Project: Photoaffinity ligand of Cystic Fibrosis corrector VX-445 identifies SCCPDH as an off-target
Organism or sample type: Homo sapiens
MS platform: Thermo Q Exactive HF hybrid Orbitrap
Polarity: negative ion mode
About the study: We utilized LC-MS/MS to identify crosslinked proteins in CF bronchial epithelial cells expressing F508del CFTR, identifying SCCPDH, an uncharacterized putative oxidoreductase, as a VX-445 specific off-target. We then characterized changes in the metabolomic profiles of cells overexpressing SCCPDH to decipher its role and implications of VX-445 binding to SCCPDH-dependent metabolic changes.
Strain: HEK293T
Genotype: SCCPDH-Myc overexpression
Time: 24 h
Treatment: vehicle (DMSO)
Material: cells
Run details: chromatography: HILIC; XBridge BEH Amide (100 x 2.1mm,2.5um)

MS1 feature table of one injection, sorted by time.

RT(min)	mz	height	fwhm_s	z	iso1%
14.47	90.010	5.9e4	6	-	-
14.49	112.985	2.2e5	20	-	-
14.49	95.025	3.7e4	29	-	-
14.51	107.025	5.3e4	6	-	-
14.51	190.928	7.0e4	1	-	-
14.52	146.938	4.6e4	6	-	-
14.54	89.024	1.7e5	17	-	-
14.54	132.867	1.4e5	9	-	-
14.54	134.047	7.1e4	3	-	-
14.54	90.010	6.0e4	7	-	-
14.55	134.047	7.1e4	2	-	-
14.55	164.957	2.7e4	3	-	-
14.58	78.959	1.2e5	7	-	-
14.58	109.040	4.3e4	6	-	-
14.59	134.046	7.5e4	8	-	-
14.60	107.024	5.3e4	2	-	-
14.61	95.025	3.3e4	6	-	-
14.62	116.928	3.1e4	15	-	-
14.64	111.008	2.1e4	40	-	-
14.66	109.040	4.4e4	6	-	-
14.66	132.867	1.4e5	4	-	-
14.67	78.959	1.2e5	2	-	-
14.67	146.938	5.0e4	10	-	-
14.68	146.965	4.2e4	20	-	-
14.68	106.040	7.6e4	5	-	-
14.68	91.030	3.2e4	13	-	-
14.69	90.010	5.8e4	7	-	-
14.69	107.025	5.1e4	6	-	-
14.69	112.985	2.2e5	5	-	-
14.70	180.973	4.1e4	81	-	-
14.70	107.025	5.5e4	5	-	-
14.74	191.019	2.3e5	2	-	-
14.75	95.025	3.6e4	10	-	-
14.77	106.041	7.2e4	3	-	-
14.77	90.010	5.7e4	3	-	-
14.78	134.046	8.2e4	4	-	-
14.78	90.010	5.7e4	1	-	-
14.78	146.965	4.4e4	4	-	-
14.79	132.867	1.4e5	2	-	-
14.79	107.024	5.2e4	2	-	-
14.80	89.024	1.7e5	3	-	-
14.81	146.965	4.4e4	2	-	-
14.81	109.040	4.0e4	6	-	-
14.81	191.019	2.3e5	4	-	-
14.81	89.024	1.6e5	1	-	-
14.81	132.867	1.3e5	2	-	-
14.81	78.959	1.2e5	12	-	-
14.81	134.046	7.3e4	3	-	-
14.82	146.961	2.7e4	239	-	-
14.83	164.956	3.6e4	21	-	-
14.83	91.030	3.1e4	9	-	-
14.84	191.019	2.2e5	7	-	-
14.84	109.040	3.8e4	2	-	-
14.85	132.867	1.3e5	1	-	-
14.86	89.024	1.6e5	5	-	-
14.87	104.025	4.6e4	6	-	-
14.87	134.046	7.2e4	4	-	-
14.87	90.010	5.7e4	11	-	-
14.87	93.009	2.3e4	21	-	-
14.88	132.867	1.3e5	3	-	-
14.89	104.025	4.3e4	1	-	-
14.90	106.041	8.2e4	3	1	6
14.90	107.025	5.4e4	7	-	-
14.90	146.938	4.7e4	6	-	-
14.91	146.965	4.7e4	10	-	-
14.93	134.046	7.1e4	2	-	-
14.94	132.867	1.4e5	3	-	-
14.94	106.040	9.1e4	1	-	-
14.94	92.025	2.1e4	681	-	-
14.94	89.024	1.7e5	6	-	-
14.94	107.025	5.5e4	6	-	-
14.95	104.025	4.5e4	15	1	8
14.96	191.019	2.1e5	3	-	-
14.97	78.959	1.1e5	4	-	-
14.98	84.009	2.5e4	115	-	-
14.99	90.010	5.5e4	5	1	5
14.99	91.030	3.1e4	8	-	-
15.00	191.019	2.0e5	1	-	-
15.01	112.985	2.2e5	11	-	-
15.01	78.959	1.1e5	5	-	-
15.01	190.928	7.0e4	30	-	-
15.02	146.938	4.7e4	15	-	-
15.03	191.019	2.0e5	1	-	-
15.03	134.046	7.4e4	3	-	-
15.04	109.040	4.6e4	50	-	-
15.06	106.041	8.3e4	5	-	-
15.07	90.010	6.2e4	4	1	5
15.09	146.965	5.0e4	5	-	-
15.10	89.024	1.6e5	6	-	-
15.10	134.046	7.2e4	1	-	-
15.10	107.025	5.8e4	8	-	-
15.10	116.928	3.0e4	2	-	-
15.10	116.928	2.8e4	8	-	-
15.11	191.019	2.0e5	5	-	-
15.14	112.985	2.3e5	5	-	-
15.14	89.024	1.7e5	4	-	-
15.14	106.041	7.7e4	2	-	-
15.14	190.928	6.5e4	2	-	-
15.14	146.965	4.8e4	2	-	-
15.14	174.955	2.3e5	2	-	-
15.14	132.867	1.3e5	3	-	-
15.17	134.046	7.0e4	3	-	-
15.17	83.025	2.9e4	51	-	-
15.18	174.955	2.3e5	2	-	-
15.18	106.040	1.0e5	1	-	-
15.18	146.938	4.6e4	7	-	-
15.18	146.965	4.9e4	4	-	-
15.19	112.985	2.2e5	2	-	-
15.20	107.025	5.2e4	2	-	-
15.20	95.025	3.4e4	3	-	-
15.21	89.024	1.7e5	5	-	-
15.21	174.955	2.3e5	1	-	-
15.21	132.867	1.4e5	3	-	-
15.21	90.010	5.8e4	9	-	-
15.22	104.025	4.2e4	5	1	9
15.22	121.040	3.6e4	22	-	-
15.25	106.041	7.1e4	3	-	-
15.25	174.956	2.2e5	3	-	-
15.26	191.019	1.8e5	6	-	-
15.27	83.025	2.9e4	2	-	-
15.29	112.985	2.2e5	6	-	-
15.29	107.025	5.4e4	6	-	-
15.29	174.956	2.3e5	2	-	-
15.31	134.046	6.9e4	4	-	-
15.31	116.928	3.0e4	9	-	-
15.31	174.956	2.3e5	2	-	-
15.32	132.867	1.4e5	3	-	-
15.34	106.041	7.2e4	7	-	-
15.34	190.928	7.1e4	17	-	-
15.34	107.025	5.6e4	11	-	-
15.34	146.965	5.2e4	9	-	-
15.35	191.019	1.8e5	6	-	-
15.36	174.955	2.3e5	3	-	-
15.36	89.024	1.5e5	3	-	-
15.36	132.867	1.5e5	2	-	-
15.36	93.009	2.6e4	127	-	-
15.36	112.985	2.2e5	4	-	-
15.36	146.938	4.6e4	3	-	-
15.38	146.965	5.6e4	1	-	-
15.39	89.024	1.6e5	5	-	-
15.40	90.010	6.1e4	16	-	-
15.40	95.025	3.4e4	12	-	-
15.40	91.030	3.1e4	13	-	-
15.41	78.959	1.1e5	15	-	-
15.41	146.965	5.0e4	5	-	-
15.41	116.025	3.0e4	142	-	-
15.42	174.956	2.2e5	6	-	-
15.43	112.985	2.1e5	2	-	-
15.44	180.973	4.6e4	46	-	-
15.45	191.019	1.7e5	12	-	-
15.45	106.041	7.6e4	6	-	-
15.45	146.938	4.7e4	9	-	-
15.50	89.024	1.6e5	3	-	-
15.52	89.024	1.6e5	1	-	-
15.54	106.041	5.7e4	1	-	-
15.54	164.956	3.5e4	144	-	-
15.55	190.928	7.1e4	12	1	4
15.56	112.985	2.2e5	15	-	-
15.56	132.867	1.4e5	9	-	-
15.57	106.040	6.6e4	6	-	-
15.58	146.965	6.2e4	7	-	-
15.58	146.938	4.8e4	16	-	-
15.59	174.955	2.3e5	10	-	-
15.60	134.046	7.0e4	2	-	-
15.62	95.025	3.5e4	10	-	-
15.62	121.040	3.3e4	2	-	-
15.64	104.025	4.5e4	25	1	6
15.65	191.019	1.5e5	3	-	-
15.65	174.955	2.2e5	2	-	-
15.65	134.046	7.3e4	4	-	-
15.67	89.024	1.7e5	16	-	-
15.68	174.955	2.2e5	7	-	-
15.69	146.965	5.9e4	6	-	-
15.69	90.010	5.8e4	6	-	-
15.69	106.040	6.6e4	3	-	-
15.70	191.019	1.5e5	1	-	-
15.72	106.040	8.3e4	3	-	-
15.72	109.040	4.4e4	8	-	-
15.72	78.959	1.0e5	3	-	-
15.72	134.046	6.4e4	2	-	-
15.73	191.019	1.5e5	4	-	-
15.73	146.965	5.8e4	5	-	-
15.74	190.928	6.9e4	6	1	4
15.74	95.025	3.6e4	17	-	-
15.78	107.025	5.7e4	11	-	-
15.78	180.973	4.8e4	21	-	-
15.78	112.985	2.3e5	5	-	-
15.78	134.046	6.9e4	4	-	-
15.78	104.025	4.5e4	12	-	-
15.80	78.959	1.0e5	2	-	-
15.80	174.955	2.2e5	3	-	-
15.80	132.867	1.5e5	2	-	-
15.83	146.965	5.6e4	2	-	-
15.86	132.867	1.4e5	1	-	-
15.86	78.959	1.0e5	5	-	-
15.86	106.041	6.5e4	6	-	-
15.86	109.040	4.0e4	2	-	-
15.86	191.019	1.4e5	2	-	-
15.87	190.928	7.0e4	8	-	-
15.87	174.956	2.1e5	3	-	-
